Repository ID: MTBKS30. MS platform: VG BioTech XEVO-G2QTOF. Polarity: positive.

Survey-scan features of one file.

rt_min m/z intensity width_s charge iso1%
12.78 495.756 4.3e2 1 - -
12.79 220.540 7.6e2 1 - -
12.79 480.284 7.0e2 1 2 46
12.79 200.021 6.6e2 1 - -
12.79 203.562 3.9e2 1 - -
12.79 178.991 1.1e3 2 - -
12.79 160.024 6.7e2 1 - -
12.79 110.008 5.5e2 1 - -
12.79 278.018 4.6e2 1 - -
12.79 353.087 3.8e2 1 - -
12.79 313.908 8.8e2 2 - -
12.79 94.545 5.2e2 1 - -
12.79 180.005 4.9e2 1 - -
12.79 137.964 6.0e2 2 - -
12.79 335.153 7.7e2 1 - -
12.79 614.472 6.5e2 0 - -
12.79 200.028 4.4e2 1 - -
12.79 98.960 4.1e2 2 - -
12.79 138.980 3.8e2 2 - -
12.79 127.967 3.8e2 1 - -
12.80 181.988 1.0e3 2 - -
12.80 659.362 1.0e3 2 1 38
12.80 154.967 9.7e2 3 - -
12.80 91.007 9.3e2 1 - -
12.80 132.532 7.3e2 3 - -
12.80 302.898 7.2e2 0 1 20
12.80 153.958 5.6e2 1 - -
12.80 190.978 5.5e2 1 - -
12.80 92.005 5.4e2 2 - -
12.80 89.507 4.9e2 1 - -
12.80 114.016 9.7e2 2 - -
12.80 143.981 7.7e2 1 - -
12.80 167.014 7.1e2 1 - -
12.80 99.970 5.4e2 2 - -
12.80 176.953 4.4e2 1 - -
12.80 293.878 4.0e2 1 - -
12.80 659.373 8.1e2 1 1 49
12.80 141.958 7.0e2 1 - -
12.80 613.473 5.8e2 2 - -
12.80 113.516 5.4e2 1 - -
12.80 614.485 5.2e2 1 - -
12.80 102.034 5.6e2 2 - -
12.80 144.988 5.5e2 1 - -
12.80 231.975 5.3e2 1 - -
12.80 289.975 5.2e2 1 - -
12.80 158.985 1.1e3 2 - -
12.80 289.980 5.9e2 1 - -
12.80 498.769 5.5e2 1 - -
12.80 158.001 4.4e2 1 - -
12.81 613.489 8.6e2 1 - -
12.81 284.911 6.9e2 3 - -
12.81 181.993 6.1e2 2 - -
12.81 174.957 5.3e2 1 - -
12.81 92.502 4.8e2 2 - -
12.81 302.902 4.6e2 0 - -
12.81 130.047 4.5e2 1 - -
12.81 106.089 4.3e2 1 - -
12.81 201.976 9.7e2 1 - -
12.81 99.512 8.9e2 1 - -
12.81 498.752 5.6e2 1 - -
12.81 158.959 7.6e2 1 - -
12.81 256.916 7.1e2 2 - -
12.81 117.959 5.3e2 2 - -
12.82 497.765 7.9e2 1 - -
12.82 201.979 6.7e2 1 - -
12.82 167.018 3.8e2 1 - -
12.82 169.980 4.5e2 1 - -
12.82 313.902 3.8e2 1 1 27
12.83 106.085 4.3e2 1 - -
12.83 158.965 5.4e2 1 - -
12.83 178.991 6.7e2 1 - -
12.83 256.925 4.2e2 1 - -
12.83 145.957 3.8e2 1 - -
12.84 114.015 4.1e2 1 - -
12.84 174.958 4.1e2 1 - -
12.84 284.908 3.9e2 1 - -
12.84 180.007 3.8e2 1 - -
12.84 182.988 5.4e2 0 - -
12.85 125.964 4.1e2 2 - -
12.85 195.993 1.1e3 3 - -
12.86 178.992 7.6e2 3 - -
12.86 154.966 5.8e2 1 - -
12.87 130.008 7.5e2 3 - -
12.87 169.981 4.8e2 1 - -
12.87 137.965 4.5e2 2 - -
12.88 128.951 7.1e2 3 - -
12.88 141.961 5.6e2 1 - -
12.88 182.984 7.3e2 3 - -
12.88 143.039 3.9e2 2 - -
12.88 149.988 9.2e2 3 - -
12.88 158.003 1.1e3 4 - -
12.88 90.508 7.7e2 1 - -
12.89 89.505 6.3e2 1 - -
12.89 102.013 4.6e2 1 - -
12.89 154.990 5.3e2 3 - -
12.89 140.951 4.9e2 4 - -
12.89 141.957 4.0e2 2 - -
12.89 174.955 7.8e2 1 - -
12.89 176.953 4.2e2 1 - -
12.89 172.956 6.2e2 1 - -
